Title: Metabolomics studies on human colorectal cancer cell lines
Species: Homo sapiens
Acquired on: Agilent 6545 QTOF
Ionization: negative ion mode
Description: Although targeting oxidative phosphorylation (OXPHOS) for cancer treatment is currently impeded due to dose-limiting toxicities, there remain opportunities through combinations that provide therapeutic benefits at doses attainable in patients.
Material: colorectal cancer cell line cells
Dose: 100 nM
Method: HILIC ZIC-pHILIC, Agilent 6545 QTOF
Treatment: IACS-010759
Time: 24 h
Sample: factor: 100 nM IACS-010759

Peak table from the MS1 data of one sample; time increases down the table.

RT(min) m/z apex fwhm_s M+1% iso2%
4.11 489.197 5.9e3 16 34 -
4.11 714.504 4.1e3 28 - -
4.12 321.210 2.9e3 17 - -
4.13 582.367 3.9e3 9 - -
4.13 1044.932 2.2e3 202 - -
4.14 536.530 7.9e3 10 - -
4.14 436.308 2.6e3 8 - -
4.14 481.312 2.3e3 22 - -
4.16 311.187 8.6e3 5 - -
4.16 247.454 4.3e3 8 - -
4.16 436.282 4.3e3 38 - -
4.16 437.272 2.8e3 17 - -
4.16 182.009 2.3e3 14 - -
4.17 258.190 2.8e3 14 - -
4.17 841.545 2.7e3 26 - -
4.17 584.384 2.6e3 8 - -
4.17 495.244 2.3e3 15 - -
4.18 258.171 5.3e3 31 - -
4.19 479.296 2.5e3 37 - -
4.19 255.123 2.4e3 22 - -
4.19 473.425 2.1e3 3 - -
4.20 201.112 3.0e3 30 - -
4.20 807.498 2.7e3 12 - -
4.20 452.277 2.3e3 16 - -
4.21 135.985 2.8e3 130 - -
4.22 494.994 4.3e3 5 - -
4.22 253.143 2.6e3 24 - -
4.22 301.126 2.1e3 5 - -
4.24 120.053 5.2e3 7 - -
4.24 359.170 3.9e3 23 - -
4.24 283.153 2.6e3 20 - -
4.25 113.060 3.1e3 53 - -
4.25 257.158 3.0e3 16 - -
4.25 738.505 2.6e3 14 - -
4.25 335.182 2.1e3 13 - -
4.26 347.171 2.8e3 24 - -
4.26 111.001 2.6e3 56 - -
4.26 437.258 2.1e3 9 - -
4.27 444.995 5.4e3 20 - -
4.28 239.158 6.5e3 56 - -
4.28 329.116 2.4e3 54 - -
4.28 474.310 2.3e3 5 - -
4.28 331.199 2.2e3 15 - -
4.29 394.998 4.9e3 48 - -
4.29 257.138 4.7e3 33 - -
4.29 435.085 3.6e3 17 - -
4.29 421.235 2.3e3 11 - -
4.30 418.098 4.5e3 6 - -
4.30 211.116 3.9e3 18 - -
4.30 544.991 3.8e3 5 - -
4.30 894.942 3.8e3 119 - -
4.30 315.176 3.2e3 23 - -
4.31 225.089 7.8e3 20 - -
4.31 223.170 6.3e3 72 - -
4.31 223.188 2.9e3 45 - -
4.31 359.198 2.7e3 20 - -
4.31 285.167 2.3e3 18 - -
4.31 355.175 2.2e3 14 - -
4.33 228.178 1.1e4 14 21 -
4.33 235.007 3.3e3 60 - -
4.33 240.159 3.0e3 45 - -
4.33 236.192 3.0e3 13 - -
4.33 353.203 2.9e3 7 - -
4.33 240.140 2.9e3 11 - -
4.33 307.164 2.1e3 24 - -
4.34 342.185 9.0e3 14 - -
4.34 436.308 2.3e3 5 - -
4.35 120.053 6.0e3 30 - -
4.35 225.109 4.9e3 20 - -
4.35 241.107 4.0e3 21 - -
4.35 480.333 3.1e3 10 - -
4.35 833.561 2.7e3 7 - -
4.35 167.107 2.6e3 26 - -
4.36 240.100 7.5e3 15 - -
4.36 281.002 4.7e3 144 - -
4.36 240.119 3.7e3 9 - -
4.36 171.102 3.3e3 31 - -
4.36 808.590 2.4e3 14 - -
4.36 419.078 2.1e3 33 - -
4.37 213.112 3.2e3 23 - -
4.37 262.143 2.7e3 24 - -
4.37 196.110 2.6e3 9 - -
4.37 221.171 2.1e3 8 - -
4.38 301.124 3.8e3 14 - -
4.38 295.002 2.7e3 49 - -
4.38 562.899 2.6e3 15 - -
4.38 258.189 2.3e3 12 - -
4.39 317.182 4.7e3 14 - -
4.39 862.595 2.4e3 10 - -
4.39 380.998 2.4e3 32 - -
4.40 244.154 5.0e3 16 - -
4.40 473.306 4.7e3 8 - -
4.40 747.547 2.9e3 4 - -
4.40 603.984 2.6e3 4 - -
4.42 317.161 8.2e3 15 - -
4.42 138.019 3.1e3 77 - -
4.42 401.163 2.9e3 8 - -
4.43 344.999 4.5e3 170 - -
4.43 323.176 2.1e3 5 - -
4.44 155.071 4.4e3 10 - -
